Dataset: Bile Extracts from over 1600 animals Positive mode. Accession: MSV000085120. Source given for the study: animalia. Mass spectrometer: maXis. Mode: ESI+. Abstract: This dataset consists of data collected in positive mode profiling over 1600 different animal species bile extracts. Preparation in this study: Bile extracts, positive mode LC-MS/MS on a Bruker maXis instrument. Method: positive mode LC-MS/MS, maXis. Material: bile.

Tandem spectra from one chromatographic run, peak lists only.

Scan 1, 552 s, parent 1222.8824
(808.583 100) | (809.580 38) | (782.554 29) | (749.494 15)
(783.570 15) | (810.583 14) | (809.520 13) | (808.408 11)
(858.597 10) | (784.564 8) | (750.477 7) | (780.545 7)
(184.079 6) | (786.602 6) | (783.509 6) | (781.565 6)
(783.475 6) | (868.558 5) | (184.060 5) | (870.707 5)
(850.566 5) | (850.501 4) | (877.562 4) | (811.607 4)
(751.535 4) | (527.339 4) | (625.524 4) | (807.993 3)
(723.504 3)

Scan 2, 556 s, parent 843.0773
(808.586 100) | (809.586 62) | (146.982 41) | (184.072 37)
(749.518 34) | (782.560 27) | (625.514 25) | (750.501 19)
(810.598 18) | (808.477 13) | (626.530 12) | (783.566 12)
(782.494 10) | (809.451 9) | (185.079 9) | (839.621 9)
(603.518 9) | (213.099 9) | (785.545 8) | (723.512 7)
(839.587 7) | (840.681 7) | (840.470 7) | (808.351 7)
(280.090 6) | (783.473 6) | (811.595 6) | (186.078 6)
(841.548 5) | (121.076 5) | (249.260 5) | (257.134 5)
(403.242 5)

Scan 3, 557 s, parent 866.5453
(146.982 100) | (808.588 100) | (625.516 62) | (749.513 41)
(809.592 36) | (750.527 25) | (810.598 22) | (626.504 20)
(809.534 19) | (603.542 18) | (184.074 15) | (749.395 10)
(751.546 9) | (604.521 9) | (421.243 8) | (808.428 8)
(797.500 8) | (147.979 8) | (796.478 7) | (782.569 7)
(627.508 6) | (599.507 6) | (864.690 6) | (577.532 6)
(193.167 6) | (264.051 6) | (783.539 6) | (805.496 5)
(439.212 5) | (784.585 5) | (293.086 5) | (267.267 5)
(599.480 5) | (735.473 5) | (808.277 5) | (153.131 5)

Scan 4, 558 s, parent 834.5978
(184.074 100) | (146.980 60) | (651.530 40) | (649.518 27)
(834.600 19) | (775.524 19) | (773.509 17) | (832.585 16)
(650.517 14) | (629.556 11) | (652.537 10) | (774.509 8)
(776.519 7) | (627.531 7) | (185.079 6) | (653.538 5)
(341.308 5) | (469.264 5) | (777.525 4) | (630.568 4)
(164.995 4) | (630.533 4)

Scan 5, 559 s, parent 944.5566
(808.588 100) | (749.505 50) | (809.590 49) | (146.982 48)
(625.520 48) | (810.588 23) | (750.495 17) | (603.532 12)
(808.469 12) | (626.519 12) | (627.513 6) | (604.542 6)
(751.530 6) | (750.427 6) | (164.989 4) | (811.605 4)
(876.575 4) | (625.584 3) | (319.175 3) | (806.564 3)

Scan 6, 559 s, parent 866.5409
(146.981 100) | (808.580 99) | (625.517 74) | (809.579 48)
(749.509 42) | (750.523 21) | (626.512 21) | (603.523 20)
(810.606 17) | (749.386 13) | (604.560 11) | (796.488 11)
(184.071 10) | (808.448 9) | (164.996 9) | (751.518 8)
(810.551 8) | (264.024 8) | (811.597 8) | (603.470 8)
(809.511 7) | (465.232 7) | (604.468 7) | (810.463 7)
(796.544 6) | (809.396 6) | (797.494 6) | (236.026 6)
(795.567 6) | (613.540 5) | (147.980 5) | (751.442 5)
(507.404 5) | (625.419 5) | (524.313 5) | (605.543 5)

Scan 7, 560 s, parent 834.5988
(184.074 100) | (146.982 71) | (651.529 31) | (649.518 30)
(775.531 24) | (834.605 23) | (650.522 18) | (773.511 16)
(652.534 15) | (832.582 11) | (629.549 9) | (776.539 9)
(185.075 9) | (164.996 8) | (774.518 8) | (627.540 8)
(341.304 6) | (650.472 6) | (630.565 5) | (653.542 4)
(147.988 4) | (649.401 3) | (749.512 3) | (491.258 3)

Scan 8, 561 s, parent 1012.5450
(808.590 100) | (809.585 54) | (625.519 24) | (146.983 23)
(749.515 22) | (750.520 17) | (626.516 13) | (810.577 12)
(809.489 8) | (603.532 7) | (808.380 5) | (876.510 5)
(811.602 4) | (184.076 4) | (809.402 3) | (876.567 3)
(365.273 3)

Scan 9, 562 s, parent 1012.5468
(808.579 100) | (809.588 67) | (749.506 30) | (810.599 22)
(146.979 20) | (750.513 15) | (625.511 15) | (626.519 10)
(876.566 8) | (184.079 6) | (808.423 5) | (146.952 5)
(811.591 5) | (603.487 5) | (750.458 4) | (751.490 4)
(164.993 4) | (599.476 4) | (524.295 3) | (469.271 3)

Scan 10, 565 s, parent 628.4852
(560.501 100) | (561.501 30) | (561.438 10) | (562.487 9)
(560.371 5) | (264.249 3)

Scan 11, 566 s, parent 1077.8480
(808.582 100) | (809.588 37) | (810.593 12) | (749.486 9)
(750.509 7) | (811.589 5) | (520.509 5) | (810.520 4)
(783.591 4) | (876.520 4) | (782.563 3)

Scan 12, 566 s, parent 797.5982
(184.073 100) | (146.983 18) | (786.598 15) | (749.512 14)
(625.520 11) | (782.574 10) | (185.078 7) | (787.592 6)
(750.523 6) | (723.498 5) | (794.587 5) | (603.531 4)
(783.564 4) | (795.581 3) | (626.523 3) | (599.491 3)

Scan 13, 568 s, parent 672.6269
(672.629 100) | (669.547 3)

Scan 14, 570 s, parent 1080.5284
(808.577 100) | (809.589 46) | (749.508 30) | (146.982 16)
(625.522 16) | (626.523 13) | (808.478 12) | (750.485 10)
(810.605 10) | (809.477 9) | (780.563 8) | (724.496 7)
(421.227 7) | (625.476 7) | (625.425 5) | (750.438 5)
(879.654 5) | (604.533 4) | (807.683 4) | (773.530 4)
(782.580 4) | (506.364 4) | (876.507 4) | (749.428 4)
(810.511 4) | (97.101 4) | (184.080 4)

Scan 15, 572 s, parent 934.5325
(808.585 100) | (146.982 49) | (625.512 41) | (809.589 41)
(749.521 36) | (626.522 21) | (810.562 14) | (750.518 13)
(603.511 13) | (782.581 12) | (672.630 12) | (751.518 10)
(146.946 10) | (723.471 9) | (809.440 9) | (209.120 8)
(931.613 7) | (604.542 7) | (289.084 6) | (796.590 6)
(931.562 6) | (150.135 6) | (748.479 6) | (795.621 6)
(811.604 6) | (751.487 6) | (627.521 5) | (627.483 5)
(932.737 5)

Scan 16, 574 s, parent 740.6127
(672.627 100) | (673.632 59) | (673.587 21) | (672.538 20)
(674.625 20) | (674.570 12) | (603.496 12) | (184.069 11)
(672.485 9) | (737.572 9) | (673.455 9) | (673.535 8)
(603.539 6) | (459.201 6) | (327.232 6) | (172.081 6)
(389.189 6) | (164.986 6) | (167.104 6) | (454.264 6)
(130.079 6) | (369.333 6) | (681.644 5) | (680.512 5)

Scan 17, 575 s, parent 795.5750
(184.074 100) | (146.982 19) | (749.503 16) | (786.601 14)
(782.567 11) | (625.510 9) | (787.601 8) | (783.566 8)
(750.508 7) | (723.490 6) | (626.527 6) | (735.534 4)
(737.505 4) | (736.507 3)

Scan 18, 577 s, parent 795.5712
(184.073 100) | (146.982 26) | (782.562 17) | (786.596 17)
(749.505 15) | (625.512 15) | (750.505 8) | (185.077 8)
(787.597 7) | (783.557 6) | (723.499 6) | (626.518 5)
(603.531 5) | (749.435 5) | (599.498 4) | (735.493 4)
(724.485 4) | (780.542 4)

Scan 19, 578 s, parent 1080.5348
(808.583 100) | (809.580 49) | (749.503 24) | (810.611 19)
(750.506 15) | (146.979 15) | (625.502 10) | (808.437 10)
(751.523 10) | (626.520 10) | (809.466 8) | (811.583 6)
(625.437 5) | (808.383 5) | (876.570 5) | (782.569 4)
(539.406 4) | (944.546 4) | (603.539 3) | (877.535 3)
(944.599 3) | (575.483 3) | (226.951 3) | (603.487 3)
(783.560 3)

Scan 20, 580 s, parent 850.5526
(146.981 100) | (782.563 86) | (723.487 74) | (599.500 54)
(783.562 44) | (724.498 29) | (577.520 25) | (597.480 19)
(780.540 16) | (600.501 16) | (721.472 16) | (578.498 11)
(578.536 10) | (601.506 9) | (781.523 9) | (784.594 9)
(784.547 9) | (164.992 8) | (575.481 8) | (599.434 8)
(579.527 8) | (725.490 7) | (184.077 7) | (466.240 7)
(598.439 7) | (198.118 6) | (95.088 6) | (782.434 6)
(249.104 6) | (241.033 6) | (783.437 6) | (479.331 6)
(184.049 5) | (468.255 5) | (764.620 5) | (265.226 5)

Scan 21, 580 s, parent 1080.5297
(808.585 100) | (809.591 56) | (625.517 17) | (749.504 16)
(810.575 14) | (146.979 14) | (750.521 11) | (810.497 11)
(808.458 7) | (808.390 6) | (603.544 5) | (751.517 5)
(465.236 5) | (421.216 5) | (811.574 5) | (877.569 4)
(626.500 4) | (809.430 4) | (876.517 4) | (750.441 4)
(811.615 4) | (876.567 4) | (809.305 4) | (812.582 4)
(362.929 4) | (808.335 4) | (812.618 3) | (782.565 3)
(872.485 3)

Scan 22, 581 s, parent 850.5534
(782.571 100) | (146.981 69) | (783.565 47) | (599.500 47)
(723.478 28) | (577.516 23) | (600.500 22) | (724.492 21)
(780.559 15) | (784.577 13) | (721.477 12) | (578.526 11)
(597.483 9) | (781.541 9) | (781.577 8) | (251.076 7)
(847.679 7) | (164.998 7) | (600.447 7) | (184.068 7)
(599.354 7) | (147.990 6) | (597.450 6) | (601.512 5)
(184.019 5) | (369.363 4) | (184.044 4) | (575.502 4)
(179.187 4) | (847.595 4) | (326.190 4) | (121.110 4)
(785.551 4) | (792.607 4) | (106.070 3) | (791.515 3)

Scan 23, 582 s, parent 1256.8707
(808.584 100) | (809.590 61) | (782.563 34) | (876.587 18)
(810.599 18) | (783.564 13) | (809.504 12) | (780.546 10)
(809.405 9) | (808.363 9) | (851.555 8) | (782.444 8)
(850.550 8) | (811.572 7) | (784.566 7) | (866.529 7)
(749.491 6) | (858.600 6) | (788.575 5) | (184.075 5)
(877.561 5) | (781.584 5) | (809.349 5) | (876.404 5)

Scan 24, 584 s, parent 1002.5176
(808.585 100) | (809.578 53) | (749.502 43) | (146.983 40)
(625.509 29) | (750.526 23) | (810.584 23) | (604.522 12)
(184.078 10) | (626.532 10) | (866.553 10) | (811.593 9)
(876.577 7) | (216.922 7) | (626.466 7) | (184.057 7)
(810.501 7) | (749.391 7) | (808.374 6) | (421.222 6)
(603.559 6) | (751.521 6) | (724.530 6) | (877.542 6)
(868.477 6) | (158.121 6) | (489.303 6) | (256.095 5)
(422.247 5) | (447.299 5) | (601.533 5) | (627.525 5)
(848.526 5)

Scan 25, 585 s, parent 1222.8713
(808.582 100) | (809.580 46) | (782.566 31) | (783.557 20)
(749.514 15) | (810.580 14) | (878.544 8) | (850.548 8)
(876.569 8) | (780.542 8) | (877.571 8) | (876.531 6)
(723.467 6) | (811.595 6) | (859.605 6) | (832.584 5)
(858.603 5) | (782.449 5) | (750.463 5) | (781.566 5)
(851.568 5) | (809.693 4) | (625.522 4) | (809.396 4)
(834.606 4) | (749.448 4) | (866.528 4) | (750.516 4)
(867.534 4) | (841.534 4) | (782.405 4)

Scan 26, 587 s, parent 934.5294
(808.576 100) | (146.979 81) | (749.512 54) | (809.587 54)
(625.518 49) | (931.183 29) | (931.232 27) | (932.213 25)
(750.494 21) | (810.581 17) | (930.233 17) | (603.540 14)
(626.531 14) | (723.500 14) | (809.490 13) | (627.535 11)
(603.484 11) | (626.494 11) | (782.543 10) | (749.436 10)
(625.399 9) | (216.925 9) | (330.032 8) | (524.313 7)
(599.501 7) | (147.988 7) | (218.906 7) | (751.507 7)
(808.396 7) | (810.535 7) | (809.399 6) | (796.486 6)
(868.546 6) | (626.429 6) | (811.599 6) | (448.311 6)

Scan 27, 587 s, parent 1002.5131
(808.576 100) | (809.580 47) | (146.985 44) | (625.513 27)
(749.500 26) | (750.491 17) | (626.534 13) | (184.071 13)
(782.557 13) | (866.532 12) | (626.493 12) | (226.952 9)
(810.582 9) | (603.516 9) | (808.468 9) | (811.570 8)
(604.505 8) | (808.409 7) | (867.536 6) | (932.256 6)
(216.926 6) | (869.548 6) | (796.517 5) | (627.537 5)
(166.065 5) | (542.098 5) | (876.581 5) | (179.148 5)
(783.545 4)

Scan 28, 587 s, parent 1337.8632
(808.589 100) | (809.590 53) | (808.506 27) | (810.590 21)
(877.568 17) | (876.551 17) | (782.542 14) | (944.554 6)
(808.453 5) | (811.581 5) | (867.533 5) | (749.531 5)
(878.564 5) | (750.513 4) | (945.549 4) | (1080.515 4)
(808.417 4) | (822.670 4) | (803.624 4) | (810.473 4)

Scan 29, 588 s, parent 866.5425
(146.982 100) | (808.578 98) | (809.581 50) | (749.505 43)
(625.512 37) | (626.517 27) | (603.541 23) | (750.510 22)
(810.598 20) | (603.514 17) | (808.476 16) | (604.535 13)
(809.483 11) | (810.525 9) | (866.550 9) | (465.231 7)
(750.460 7) | (264.028 6) | (811.592 6) | (782.556 6)
(184.075 6) | (627.567 6) | (798.518 5) | (626.443 5)
(627.535 5) | (751.520 5) | (798.572 5) | (613.501 5)
(614.523 5) | (808.391 5) | (524.301 5) | (136.059 5)
(796.494 4) | (796.572 4) | (165.000 4) | (175.116 4)

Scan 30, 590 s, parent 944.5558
(808.581 100) | (809.588 48) | (146.982 44) | (749.511 42)
(625.514 37) | (750.508 19) | (626.524 17) | (810.594 15)
(603.532 14) | (604.534 6) | (751.503 6) | (627.528 5)
(810.496 3) | (811.568 3)

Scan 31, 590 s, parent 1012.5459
(808.582 100) | (809.584 49) | (749.496 31) | (625.517 28)
(146.981 23) | (750.508 19) | (810.590 15) | (603.533 8)
(808.438 7) | (876.565 6) | (811.578 5) | (808.404 5)
(626.503 5) | (603.496 4) | (751.521 4) | (625.412 4)
(810.466 4) | (627.529 4) | (749.387 3)

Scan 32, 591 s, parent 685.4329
(685.435 100) | (685.611 1) | (685.171 1) | (685.114 1)

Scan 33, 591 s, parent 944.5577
(808.582 100) | (809.589 51) | (146.980 41) | (749.509 41)
(625.516 38) | (750.512 23) | (626.517 20) | (810.582 14)
(603.532 11) | (749.408 7) | (627.516 5) | (604.533 5)
(809.461 5) | (751.509 5) | (811.607 5)

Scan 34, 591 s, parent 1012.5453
(808.580 100) | (809.590 52) | (749.510 27) | (750.512 17)
(625.514 16) | (810.587 15) | (146.983 14) | (808.477 13)
(626.521 8) | (876.585 7) | (603.531 7) | (809.460 5)
(625.436 5) | (751.518 5) | (810.504 4) | (877.589 3)
(876.526 3) | (808.328 3)

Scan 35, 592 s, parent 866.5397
(808.587 100) | (146.982 82) | (749.514 67) | (809.589 52)
(625.520 46) | (750.515 34) | (810.596 26) | (603.524 25)
(626.528 21) | (604.536 15) | (808.435 12) | (184.073 11)
(751.536 10) | (242.018 9) | (605.552 9) | (264.000 8)
(749.364 8) | (685.438 8) | (808.321 8) | (626.466 7)
(600.509 7) | (811.592 7) | (465.245 7) | (196.111 6)
(207.114 6) | (626.411 6) | (724.469 6) | (604.499 6)
(798.595 6) | (783.559 6) | (751.452 6) | (165.131 6)
(204.119 6) | (206.152 5) | (203.053 5) | (627.546 5)

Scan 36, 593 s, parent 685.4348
(685.436 100) | (685.618 1)

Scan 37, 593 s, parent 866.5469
(808.583 100) | (146.983 94) | (809.588 61) | (749.518 55)
(625.510 47) | (750.507 35) | (626.524 27) | (603.539 17)
(866.550 15) | (810.591 15) | (751.540 12) | (749.383 9)
(627.531 8) | (202.184 8) | (147.987 8) | (604.527 8)
(242.015 7) | (603.490 7) | (809.308 7) | (809.354 7)
(750.445 7) | (603.432 6) | (782.582 6) | (816.568 6)
(809.483 6) | (797.553 6) | (122.066 6) | (798.605 6)
(736.539 6) | (796.526 6) | (216.913 6) | (749.329 5)
(750.365 5) | (783.588 5) | (799.534 5) | (627.490 5)

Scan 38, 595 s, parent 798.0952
(184.075 100) | (146.984 24) | (749.499 16) | (786.604 15)
(782.563 12) | (787.608 11) | (750.513 9) | (625.520 8)
(626.529 7) | (783.553 7) | (723.492 6) | (185.077 6)
(603.533 5) | (796.548 5) | (795.564 5) | (613.510 5)
(780.554 4) | (735.492 4) | (788.615 4) | (794.576 4)
(796.506 4) | (751.515 3) | (795.510 3) | (737.492 3)
(795.631 3) | (736.556 3)

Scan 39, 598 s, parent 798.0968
(184.073 100) | (146.981 17) | (786.602 13) | (749.509 11)
(782.567 10) | (625.516 7) | (750.513 6) | (625.484 6)
(185.078 6) | (723.504 6) | (796.550 6) | (787.615 5)
(603.543 4) | (626.524 4) | (783.580 4) | (794.584 3)

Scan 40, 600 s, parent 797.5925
(184.074 100) | (146.982 23) | (786.601 16) | (749.519 13)
(782.524 13) | (782.581 12) | (783.572 12) | (185.077 12)
(750.507 11) | (625.514 9) | (749.482 9) | (737.511 8)
(723.481 7) | (600.517 6) | (721.479 5) | (787.613 5)
(736.532 5) | (794.584 5) | (795.636 5) | (626.527 5)
(795.602 5) | (787.587 5) | (751.509 4) | (599.495 4)
(783.486 4) | (795.532 4) | (146.948 3) | (603.526 3)
(459.244 3) | (780.540 3) | (787.534 3) | (783.452 3)
(597.483 3)
